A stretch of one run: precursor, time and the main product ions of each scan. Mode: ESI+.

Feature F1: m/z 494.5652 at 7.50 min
93.068 / 13; 125.091 / 11; 139.073 / 11; 141.066 / 8; 162.120 / 11; 163.142 / 12; 165.082 / 13; 195.126 / 10; 227.125 / 9; 266.875 / 10; 271.864 / 13; 283.183 / 13; 285.267 / 12; 369.356 / 11; 404.722 / 9; 405.222 / 10; 423.275 / 9; 451.361 / 9; 472.371 / 13; 479.393 / 8; 492.116 / 10; 494.567 / 100

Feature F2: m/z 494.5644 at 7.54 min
87.041 / 14; 127.145 / 10; 132.990 / 10; 149.099 / 10; 167.063 / 10; 177.107 / 12; 227.134 / 13; 240.268 / 12; 242.281 / 15; 270.309 / 10; 283.164 / 9; 298.969 / 12; 300.050 / 13; 381.171 / 9; 385.932 / 12; 427.827 / 9; 461.286 / 10; 481.357 / 10; 481.973 / 10; 491.340 / 10; 492.332 / 10; 494.568 / 100

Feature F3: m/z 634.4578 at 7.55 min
89.042 / 94; 89.065 / 99; 196.144 / 94; 205.197 / 91; 211.091 / 82; 240.197 / 80; 275.887 / 77; 284.271 / 100; 339.329 / 72; 362.928 / 72; 373.229 / 74; 397.250 / 78; 408.932 / 80; 412.413 / 75; 458.272 / 77; 497.866 / 80; 506.253 / 82; 511.221 / 80; 527.348 / 89; 529.793 / 86; 530.351 / 85; 623.352 / 80

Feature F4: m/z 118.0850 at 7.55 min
100.042 / 23; 118.087 / 100

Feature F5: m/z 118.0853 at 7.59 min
83.914 / 61; 118.086 / 100

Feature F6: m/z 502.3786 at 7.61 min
90.975 / 15; 109.065 / 24; 170.070 / 12; 204.958 / 16; 217.080 / 17; 224.831 / 16; 239.132 / 18; 250.976 / 18; 259.122 / 19; 261.975 / 13; 298.966 / 16; 302.801 / 19; 313.267 / 15; 331.223 / 9; 425.314 / 14; 428.901 / 10; 441.976 / 13; 443.729 / 12; 451.345 / 22; 497.347 / 11; 499.415 / 14; 502.378 / 100

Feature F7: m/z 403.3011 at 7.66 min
90.983 / 6; 99.117 / 5; 100.117 / 7; 101.058 / 5; 122.926 / 6; 127.116 / 12; 140.060 / 4; 167.194 / 6; 168.879 / 7; 171.136 / 100; 172.141 / 17; 172.163 / 7; 173.164 / 7; 177.126 / 7; 206.878 / 5; 215.177 / 5; 343.152 / 6; 365.052 / 6; 383.320 / 7; 385.349 / 4; 386.323 / 4

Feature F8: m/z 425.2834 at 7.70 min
109.106 / 19; 168.046 / 29; 191.016 / 16; 193.972 / 29; 225.167 / 30; 236.930 / 18; 237.220 / 18; 262.119 / 22; 265.247 / 18; 279.086 / 7; 288.928 / 26; 293.042 / 15; 296.218 / 20; 306.951 / 16; 324.324 / 20; 376.905 / 19; 380.158 / 17; 382.359 / 19; 390.302 / 9; 409.325 / 18; 423.334 / 19; 425.287 / 100

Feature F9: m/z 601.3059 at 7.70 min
89.063 / 19; 133.084 / 19; 175.128 / 17; 177.112 / 22; 179.073 / 20; 183.209 / 17; 200.953 / 17; 221.131 / 19; 230.952 / 19; 311.201 / 20; 311.290 / 22; 315.095 / 23; 319.820 / 19; 416.147 / 17; 423.237 / 20; 471.196 / 19; 509.419 / 21; 545.254 / 19; 555.243 / 20; 598.450 / 39; 598.486 / 17; 601.305 / 100

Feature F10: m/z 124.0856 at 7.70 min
123.089 / 56; 124.085 / 100

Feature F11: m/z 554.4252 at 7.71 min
105.056 / 76; 107.967 / 79; 133.084 / 100; 161.089 / 58; 177.160 / 62; 205.037 / 62; 205.114 / 93; 218.926 / 62; 223.093 / 64; 226.099 / 64; 226.953 / 66; 227.176 / 62; 254.144 / 61; 257.244 / 66; 311.296 / 62; 350.887 / 71; 420.893 / 61; 506.368 / 59; 511.571 / 58; 552.572 / 70; 552.890 / 70; 554.421 / 79

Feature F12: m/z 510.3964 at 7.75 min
107.971 / 30; 140.065 / 33; 198.184 / 32; 202.917 / 27; 238.162 / 31; 241.246 / 25; 252.082 / 38; 252.869 / 25; 283.173 / 31; 323.082 / 25; 333.172 / 36; 339.314 / 33; 345.310 / 27; 377.331 / 29; 465.379 / 27; 469.351 / 28; 475.093 / 26; 493.412 / 30; 494.419 / 36; 502.552 / 25; 508.577 / 37; 510.402 / 100

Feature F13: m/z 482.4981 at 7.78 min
153.090 / 38; 157.033 / 32; 195.116 / 43; 207.101 / 35; 208.222 / 32; 211.129 / 43; 256.314 / 57; 298.345 / 43; 315.280 / 32; 323.848 / 38; 341.777 / 40; 394.356 / 43; 416.753 / 32; 426.825 / 30; 430.389 / 34; 442.019 / 37; 447.393 / 32; 451.126 / 35; 454.816 / 34; 480.295 / 37; 480.550 / 98; 482.497 / 100

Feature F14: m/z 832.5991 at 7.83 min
89.065 / 100; 117.090 / 89; 161.077 / 80; 175.150 / 100; 191.137 / 86; 217.194 / 100; 221.135 / 95; 227.171 / 83; 229.207 / 86; 236.181 / 81; 241.268 / 78; 288.024 / 72; 289.095 / 81; 293.209 / 83; 335.186 / 87; 363.137 / 73; 425.302 / 91; 533.327 / 89; 556.862 / 98; 598.686 / 97; 729.226 / 84; 830.506 / 73

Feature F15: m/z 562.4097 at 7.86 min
108.085 / 60; 159.120 / 42; 163.109 / 57; 177.115 / 47; 179.108 / 45; 191.175 / 86; 207.007 / 51; 207.144 / 53; 228.250 / 53; 301.208 / 67; 323.254 / 46; 333.230 / 60; 339.948 / 47; 347.259 / 49; 424.323 / 77; 439.361 / 84; 467.360 / 43; 467.829 / 51; 485.367 / 100; 486.363 / 46; 559.366 / 54; 562.409 / 52

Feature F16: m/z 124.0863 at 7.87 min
109.533 / 19; 124.085 / 100

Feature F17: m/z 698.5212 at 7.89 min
81.073 / 32; 93.065 / 52; 113.099 / 53; 149.094 / 39; 169.122 / 53; 171.059 / 32; 189.106 / 41; 203.141 / 37; 210.122 / 33; 227.162 / 36; 241.237 / 36; 261.113 / 35; 277.209 / 97; 295.225 / 69; 351.252 / 74; 369.262 / 92; 383.214 / 35; 421.343 / 32; 533.373 / 38; 536.360 / 54; 553.390 / 41; 698.521 / 100

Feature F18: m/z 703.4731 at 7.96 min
140.121 / 19; 155.177 / 27; 179.062 / 20; 246.901 / 23; 273.952 / 18; 277.176 / 17; 277.219 / 19; 288.729 / 18; 295.217 / 21; 320.849 / 17; 321.244 / 19; 335.227 / 24; 355.071 / 18; 358.405 / 17; 430.157 / 21; 504.345 / 19; 534.686 / 20; 540.415 / 25; 667.496 / 18; 667.563 / 21; 701.512 / 20; 703.476 / 100

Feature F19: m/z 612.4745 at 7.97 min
133.086 / 35; 134.090 / 37; 141.068 / 48; 150.998 / 35; 177.115 / 29; 200.869 / 35; 202.062 / 29; 234.062 / 40; 235.152 / 32; 242.848 / 28; 247.239 / 35; 276.773 / 32; 283.263 / 31; 311.299 / 48; 321.922 / 39; 396.806 / 29; 399.261 / 34; 416.245 / 29; 427.247 / 32; 544.286 / 31; 565.673 / 35; 612.476 / 100

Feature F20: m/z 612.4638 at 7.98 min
81.073 / 74; 95.082 / 48; 97.099 / 52; 111.115 / 63; 133.082 / 48; 171.121 / 50; 189.163 / 50; 212.115 / 45; 215.058 / 50; 216.925 / 54; 227.200 / 48; 302.254 / 47; 351.249 / 48; 396.134 / 50; 396.371 / 43; 397.020 / 53; 402.171 / 60; 440.364 / 55; 466.333 / 49; 595.528 / 44; 596.557 / 46; 612.468 / 100

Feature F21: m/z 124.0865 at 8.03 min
123.090 / 66; 124.085 / 100; 124.239 / 17

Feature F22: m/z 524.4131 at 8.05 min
99.121 / 28; 133.082 / 27; 143.099 / 26; 155.177 / 29; 189.002 / 30; 197.228 / 34; 207.095 / 26; 208.204 / 31; 211.050 / 31; 211.088 / 28; 267.114 / 30; 283.166 / 45; 311.202 / 26; 329.247 / 31; 335.080 / 27; 337.238 / 26; 479.397 / 45; 512.503 / 41; 521.343 / 40; 521.848 / 27; 522.345 / 42; 524.417 / 100

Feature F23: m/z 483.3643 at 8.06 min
85.102 / 34; 115.107 / 23; 127.145 / 31; 165.126 / 34; 167.112 / 27; 176.980 / 31; 189.113 / 35; 195.076 / 32; 199.126 / 53; 223.144 / 35; 227.118 / 31; 268.176 / 38; 321.220 / 53; 337.099 / 32; 369.021 / 39; 423.320 / 26; 435.372 / 35; 463.320 / 45; 467.377 / 32; 480.543 / 59; 481.570 / 31; 483.357 / 100

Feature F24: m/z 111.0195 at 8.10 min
89.000 / 100

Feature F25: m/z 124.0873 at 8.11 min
123.076 / 22; 123.093 / 20; 124.033 / 19; 124.088 / 100

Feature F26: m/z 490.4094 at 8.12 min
125.100 / 38; 155.019 / 27; 161.082 / 46; 199.134 / 36; 200.866 / 29; 217.142 / 60; 219.144 / 31; 226.168 / 33; 266.135 / 29; 268.287 / 33; 313.272 / 65; 315.290 / 27; 328.249 / 31; 331.289 / 44; 332.288 / 31; 368.208 / 29; 378.050 / 49; 443.189 / 31; 455.366 / 100; 456.372 / 38; 465.270 / 34; 488.381 / 34

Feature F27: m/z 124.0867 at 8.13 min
123.090 / 18; 124.085 / 100

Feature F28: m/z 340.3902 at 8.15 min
88.982 / 10; 95.088 / 14; 228.918 / 8; 242.842 / 8; 244.844 / 8; 273.170 / 4; 302.074 / 6; 338.001 / 7; 338.125 / 10; 340.391 / 100

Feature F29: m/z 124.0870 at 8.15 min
123.041 / 17; 123.080 / 23; 123.087 / 18; 123.092 / 22; 124.088 / 100

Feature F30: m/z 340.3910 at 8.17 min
93.006 / 37; 147.016 / 100; 158.011 / 66; 164.917 / 82; 173.989 / 72; 184.887 / 72; 186.181 / 66; 226.060 / 77; 271.906 / 69; 292.274 / 49; 303.330 / 83; 319.803 / 42; 322.165 / 68

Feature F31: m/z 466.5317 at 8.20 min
110.099 / 42; 133.084 / 34; 183.203 / 40; 187.149 / 72; 187.175 / 47; 218.162 / 49; 220.172 / 35; 227.027 / 32; 236.172 / 52; 248.068 / 74; 254.202 / 55; 265.193 / 40; 329.243 / 43; 395.367 / 33; 407.306 / 34; 407.334 / 63; 408.332 / 39; 414.378 / 39; 442.327 / 40; 450.391 / 39; 464.395 / 33; 466.535 / 100

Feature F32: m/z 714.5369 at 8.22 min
85.023 / 30; 111.078 / 27; 117.090 / 30; 133.086 / 26; 177.118 / 30; 213.118 / 39; 221.138 / 28; 230.980 / 26; 251.871 / 21; 264.837 / 24; 292.117 / 29; 303.825 / 24; 307.196 / 20; 343.266 / 21; 369.884 / 22; 439.359 / 24; 485.112 / 23; 505.216 / 26; 555.376 / 25; 557.383 / 22; 678.275 / 21; 714.530 / 100

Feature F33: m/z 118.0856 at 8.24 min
117.983 / 25; 118.086 / 100

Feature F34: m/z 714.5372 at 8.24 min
99.084 / 62; 125.129 / 60; 170.031 / 63; 184.884 / 100; 200.959 / 58; 208.927 / 49; 219.058 / 65; 249.187 / 56; 298.897 / 65; 310.827 / 47; 321.102 / 46; 321.302 / 60; 355.217 / 62; 356.286 / 68; 423.361 / 54; 453.370 / 73; 475.674 / 48; 509.102 / 54; 587.897 / 60; 653.437 / 53; 660.504 / 45; 681.483 / 44

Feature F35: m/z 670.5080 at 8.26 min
111.117 / 41; 140.066 / 41; 141.161 / 34; 142.097 / 33; 164.154 / 52; 173.132 / 46; 183.206 / 38; 185.133 / 37; 205.110 / 32; 211.206 / 45; 283.253 / 37; 307.140 / 33; 389.247 / 41; 396.383 / 37; 467.355 / 46; 477.366 / 43; 504.680 / 34; 505.336 / 37; 581.470 / 46; 614.627 / 37; 668.526 / 39; 670.502 / 100

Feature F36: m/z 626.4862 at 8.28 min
127.138 / 28; 133.088 / 30; 177.110 / 27; 178.114 / 22; 199.145 / 21; 205.116 / 26; 206.915 / 27; 249.133 / 29; 271.212 / 21; 283.259 / 28; 301.273 / 32; 374.163 / 39; 382.764 / 27; 414.251 / 22; 452.346 / 27; 500.775 / 23; 540.318 / 26; 547.235 / 21; 564.425 / 23; 581.462 / 48; 624.477 / 22; 626.480 / 100

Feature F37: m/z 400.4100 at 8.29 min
123.114 / 27; 129.049 / 24; 174.792 / 30; 175.014 / 100; 192.784 / 22; 193.019 / 18; 204.096 / 24; 218.917 / 20; 274.008 / 23; 287.151 / 22; 287.872 / 26; 320.290 / 19; 352.395 / 36; 355.187 / 21; 364.392 / 32; 368.253 / 22; 379.194 / 20; 380.379 / 25; 382.403 / 79; 382.441 / 23; 386.995 / 24; 400.405 / 58

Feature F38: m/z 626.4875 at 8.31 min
133.093 / 78; 133.980 / 68; 163.074 / 65; 174.164 / 75; 208.152 / 88; 260.888 / 81; 268.987 / 67; 283.176 / 75; 300.860 / 100; 353.346 / 76; 362.917 / 76; 365.816 / 96; 422.355 / 63; 426.820 / 65; 428.370 / 86; 437.278 / 65; 457.379 / 72; 472.748 / 72; 607.368 / 72; 609.459 / 64; 610.469 / 78; 624.515 / 76

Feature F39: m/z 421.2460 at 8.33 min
182.092 / 57; 186.024 / 20; 195.121 / 100; 197.003 / 65; 212.115 / 47; 252.873 / 45; 253.198 / 29; 270.872 / 31; 310.838 / 45; 312.164 / 36; 327.134 / 42; 328.192 / 43; 346.782 / 39; 352.895 / 35; 377.324 / 47; 380.338 / 23; 384.350 / 57; 401.212 / 34; 403.305 / 32; 405.355 / 22; 419.281 / 37; 419.375 / 35

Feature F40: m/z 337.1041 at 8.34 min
85.101 / 38; 89.909 / 47; 184.890 / 32; 258.956 / 13; 260.863 / 23; 263.964 / 41; 296.881 / 63; 319.296 / 25; 337.106 / 100

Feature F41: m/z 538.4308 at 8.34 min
90.989 / 38; 133.085 / 42; 195.127 / 42; 207.093 / 29; 250.240 / 29; 267.162 / 31; 268.232 / 43; 283.167 / 39; 284.185 / 31; 298.352 / 31; 299.345 / 38; 342.781 / 40; 378.801 / 35; 387.959 / 28; 482.524 / 35; 493.422 / 31; 507.306 / 40; 535.604 / 35; 536.280 / 42; 536.414 / 35; 536.578 / 100; 538.435 / 69

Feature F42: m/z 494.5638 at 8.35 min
89.065 / 1; 115.109 / 2; 224.881 / 2; 231.200 / 2; 234.872 / 1; 242.283 / 3; 243.180 / 2; 244.829 / 2; 250.145 / 2; 267.135 / 2; 270.314 / 9; 298.348 / 2; 335.284 / 2; 347.782 / 2; 357.228 / 2; 368.757 / 2; 437.495 / 2; 441.329 / 2; 445.234 / 2; 449.382 / 3; 454.145 / 2; 494.565 / 100

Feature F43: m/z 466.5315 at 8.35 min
90.060 / 20; 101.054 / 13; 127.145 / 15; 149.087 / 18; 158.081 / 15; 183.210 / 19; 225.102 / 19; 237.981 / 18; 242.283 / 19; 243.104 / 15; 243.285 / 23; 244.104 / 12; 270.309 / 32; 271.304 / 12; 301.954 / 20; 378.239 / 13; 399.175 / 21; 439.826 / 13; 449.358 / 15; 449.405 / 19; 464.370 / 15; 466.531 / 100

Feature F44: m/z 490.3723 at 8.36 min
117.090 / 84; 118.969 / 69; 129.049 / 71; 133.079 / 61; 173.159 / 68; 174.157 / 66; 185.114 / 75; 186.114 / 74; 214.155 / 67; 226.898 / 62; 233.203 / 60; 241.150 / 71; 241.200 / 64; 243.164 / 72; 263.057 / 65; 266.090 / 100; 267.077 / 80; 270.316 / 62; 298.853 / 61; 404.750 / 65; 451.265 / 64; 455.358 / 74

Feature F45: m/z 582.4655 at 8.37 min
89.057 / 49; 117.056 / 62; 132.077 / 42; 143.019 / 49; 155.113 / 43; 158.967 / 49; 177.118 / 46; 189.163 / 57; 191.110 / 42; 209.103 / 47; 236.102 / 46; 259.205 / 43; 267.197 / 42; 270.892 / 49; 384.380 / 44; 518.697 / 49; 537.431 / 42; 545.405 / 40; 561.488 / 56; 575.613 / 48; 580.608 / 48; 582.465 / 100

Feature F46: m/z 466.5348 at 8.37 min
98.985 / 11; 146.121 / 9; 166.083 / 10; 181.050 / 11; 187.020 / 10; 188.175 / 14; 243.098 / 34; 261.106 / 9; 262.854 / 12; 265.212 / 11; 279.010 / 10; 291.944 / 13; 332.860 / 10; 346.722 / 11; 355.225 / 17; 357.220 / 10; 424.785 / 11; 425.334 / 10; 449.391 / 17; 464.343 / 12; 464.515 / 9; 466.531 / 100

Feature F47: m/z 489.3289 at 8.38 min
115.109 / 31; 129.060 / 31; 136.823 / 47; 173.148 / 29; 185.110 / 33; 233.181 / 41; 265.083 / 100; 280.872 / 44; 294.930 / 33; 313.272 / 35; 315.721 / 32; 323.804 / 36; 335.728 / 27; 369.261 / 29; 371.813 / 25; 377.724 / 31; 408.795 / 40; 431.973 / 35; 464.309 / 28; 475.401 / 26; 487.373 / 24; 489.334 / 53

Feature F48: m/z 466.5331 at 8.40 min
99.086 / 9; 120.984 / 13; 160.923 / 11; 183.207 / 7; 184.884 / 8; 242.281 / 13; 265.196 / 9; 270.097 / 10; 287.198 / 7; 304.821 / 9; 316.814 / 11; 376.818 / 12; 381.086 / 7; 382.360 / 8; 403.432 / 8; 405.799 / 8; 407.346 / 11; 426.356 / 9; 428.370 / 9; 430.351 / 7; 449.383 / 8; 466.532 / 100

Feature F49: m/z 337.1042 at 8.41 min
100.941 / 33; 168.033 / 48; 217.080 / 23; 230.104 / 21; 268.850 / 24; 300.846 / 51; 335.226 / 41; 337.107 / 100

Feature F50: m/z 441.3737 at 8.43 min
97.101 / 80; 99.084 / 81; 101.872 / 61; 107.098 / 69; 123.112 / 61; 177.166 / 91; 184.887 / 61; 185.141 / 51; 199.137 / 71; 200.033 / 58; 202.023 / 49; 203.132 / 55; 205.160 / 100; 256.225 / 70; 270.974 / 49; 284.238 / 56; 341.214 / 74; 370.872 / 56; 382.244 / 68; 425.307 / 59; 425.348 / 59; 426.394 / 99

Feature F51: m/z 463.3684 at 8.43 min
107.961 / 65; 149.136 / 72; 165.050 / 100; 177.115 / 88; 183.212 / 72; 184.890 / 74; 242.286 / 86; 259.244 / 46; 270.313 / 58; 283.217 / 49; 348.799 / 63; 349.289 / 72; 352.249 / 52; 388.268 / 68; 391.825 / 48; 392.278 / 88; 409.347 / 58; 423.320 / 49; 424.331 / 71; 424.761 / 74; 428.366 / 80; 441.366 / 58

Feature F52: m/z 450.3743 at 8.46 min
86.881 / 100; 112.079 / 84; 127.150 / 62; 133.086 / 86; 140.067 / 69; 195.126 / 58; 196.122 / 59; 226.958 / 81; 257.866 / 59; 265.109 / 84; 282.792 / 91; 284.805 / 44; 286.926 / 50; 339.212 / 91; 382.745 / 55; 405.357 / 58; 405.372 / 78; 406.364 / 52; 409.283 / 88; 415.337 / 36; 436.363 / 75; 450.374 / 80

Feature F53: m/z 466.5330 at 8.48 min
85.064 / 7; 91.080 / 6; 113.128 / 6; 175.150 / 5; 183.209 / 6; 184.883 / 5; 195.001 / 7; 203.013 / 6; 220.122 / 7; 239.151 / 6; 270.310 / 13; 329.258 / 6; 330.240 / 7; 343.307 / 5; 379.810 / 6; 397.232 / 6; 403.256 / 6; 431.449 / 7; 448.376 / 6; 449.388 / 6; 458.839 / 6; 466.536 / 100

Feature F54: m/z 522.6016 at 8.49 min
140.065 / 41; 181.979 / 35; 195.110 / 36; 209.126 / 52; 239.231 / 37; 271.310 / 30; 278.701 / 44; 285.321 / 32; 290.930 / 29; 330.243 / 32; 332.947 / 36; 377.231 / 36; 381.336 / 36; 382.329 / 42; 395.236 / 38; 408.185 / 58; 519.340 / 28; 520.319 / 33; 520.359 / 33; 520.428 / 35; 520.583 / 100; 520.659 / 38

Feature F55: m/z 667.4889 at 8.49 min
85.066 / 68; 89.055 / 55; 135.119 / 45; 187.034 / 47; 189.107 / 92; 195.060 / 41; 212.094 / 51; 217.188 / 43; 224.131 / 45; 227.121 / 42; 227.278 / 40; 241.070 / 51; 272.258 / 41; 279.153 / 53; 284.808 / 54; 373.764 / 52; 379.214 / 50; 483.368 / 50; 664.927 / 49; 665.489 / 100; 665.645 / 49; 667.479 / 62

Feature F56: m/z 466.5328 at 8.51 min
90.977 / 12; 125.058 / 13; 184.894 / 8; 187.020 / 9; 202.906 / 10; 211.004 / 7; 240.271 / 12; 242.290 / 16; 256.311 / 6; 270.314 / 23; 271.314 / 7; 296.178 / 10; 329.234 / 11; 330.258 / 7; 341.310 / 6; 355.697 / 7; 384.033 / 9; 421.363 / 8; 447.384 / 8; 464.490 / 8; 464.520 / 8; 466.537 / 100

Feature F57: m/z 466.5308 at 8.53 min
126.103 / 5; 132.990 / 6; 184.890 / 10; 202.855 / 5; 213.240 / 5; 242.291 / 10; 254.864 / 5; 257.301 / 5; 270.306 / 7; 270.310 / 5; 282.117 / 5; 320.277 / 6; 325.797 / 7; 353.799 / 5; 379.137 / 5; 396.253 / 5; 422.351 / 6; 422.756 / 5; 460.565 / 5; 463.034 / 7; 464.360 / 6; 466.534 / 100

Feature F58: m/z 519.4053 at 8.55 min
97.101 / 65; 115.110 / 100; 158.962 / 44; 174.149 / 61; 182.089 / 45; 190.023 / 78; 204.199 / 48; 217.141 / 64; 218.844 / 61; 231.209 / 54; 232.181 / 51; 236.163 / 44; 255.230 / 47; 269.721 / 51; 270.221 / 82; 286.838 / 54; 296.175 / 50; 320.864 / 49; 422.359 / 48; 449.320 / 88; 510.885 / 54; 517.421 / 47

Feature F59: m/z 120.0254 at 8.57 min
99.512 / 83; 100.512 / 62; 108.416 / 90; 108.513 / 95; 108.762 / 34; 108.801 / 28; 109.517 / 100

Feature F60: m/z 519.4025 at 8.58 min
111.082 / 47; 162.909 / 76; 173.154 / 100; 184.898 / 51; 206.895 / 51; 209.117 / 60; 232.190 / 57; 241.209 / 62; 245.140 / 50; 249.906 / 58; 264.264 / 43; 269.721 / 47; 270.224 / 47; 273.173 / 65; 280.913 / 43; 284.328 / 53; 296.315 / 45; 312.294 / 44; 476.742 / 48; 480.429 / 44; 485.344 / 45; 513.868 / 59

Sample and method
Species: Homo sapiens
Instrument: maXis
Method: C18 positive ESI, maXis Q-TOF
Clinical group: healthy
Treatment: personal products before study
Material: skin swab, Foot
Time: week 0.5
Project: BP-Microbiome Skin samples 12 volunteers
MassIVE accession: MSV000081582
